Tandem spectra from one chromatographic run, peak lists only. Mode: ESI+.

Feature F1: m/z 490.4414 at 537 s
m/z	Abund
490.4437	100
488.4266	12
420.3636	11
406.3468	9
336.2656	6
338.2827	6
352.2993	6
407.3431	4
282.2235	3
364.3055	3

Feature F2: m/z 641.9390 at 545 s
m/z	Abund
641.9355	100
422.3053	5

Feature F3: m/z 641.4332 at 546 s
m/z	Abund
641.4371	100
447.2923	5
517.3958	4
283.2659	3
639.4173	3
563.3737	3

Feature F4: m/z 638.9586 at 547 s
m/z	Abund
447.2973	100
389.2589	89
636.2910	69
635.2787	37
117.0917	36
575.2675	35

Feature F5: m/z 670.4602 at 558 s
m/z	Abund
670.4549	100
450.3330	7
117.0907	6
157.1026	4
389.2521	4
621.4286	4
505.3272	4

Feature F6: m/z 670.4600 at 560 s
m/z	Abund
670.4564	100
331.2138	4
117.0942	4
545.3795	3
505.3196	3

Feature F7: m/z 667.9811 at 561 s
m/z	Abund
622.0347	100
117.0928	71
447.2929	61
563.3733	54
233.1772	49
505.3306	48
621.4325	46
665.3788	46

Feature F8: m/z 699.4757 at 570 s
m/z	Abund
699.4790	100
577.5203	10
575.5092	9
389.2582	4
183.0427	4
175.1334	4
563.3824	3

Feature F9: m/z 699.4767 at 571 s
m/z	Abund
699.4816	100
577.5238	10
575.5078	7
447.2921	7
389.2555	6
505.3330	5
313.2014	4
175.1323	4
117.0884	4
621.4240	3

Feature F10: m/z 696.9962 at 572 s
m/z	Abund
575.5092	100
447.2921	89
563.3826	81
679.4648	73
117.0853	71

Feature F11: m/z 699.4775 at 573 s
m/z	Abund
699.4777	100
577.5155	8
578.5222	4
175.1304	4
389.2505	4
331.2054	4
447.2943	3
603.5266	3
575.5075	3
203.0530	3

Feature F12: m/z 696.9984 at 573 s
m/z	Abund
117.0898	100
447.2986	74
505.3374	59

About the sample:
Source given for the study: food metagenome
MS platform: maXis
This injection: material: lemon grass; method: dilution 1x
Study: GFOP - subsets - Qemistree
Accession: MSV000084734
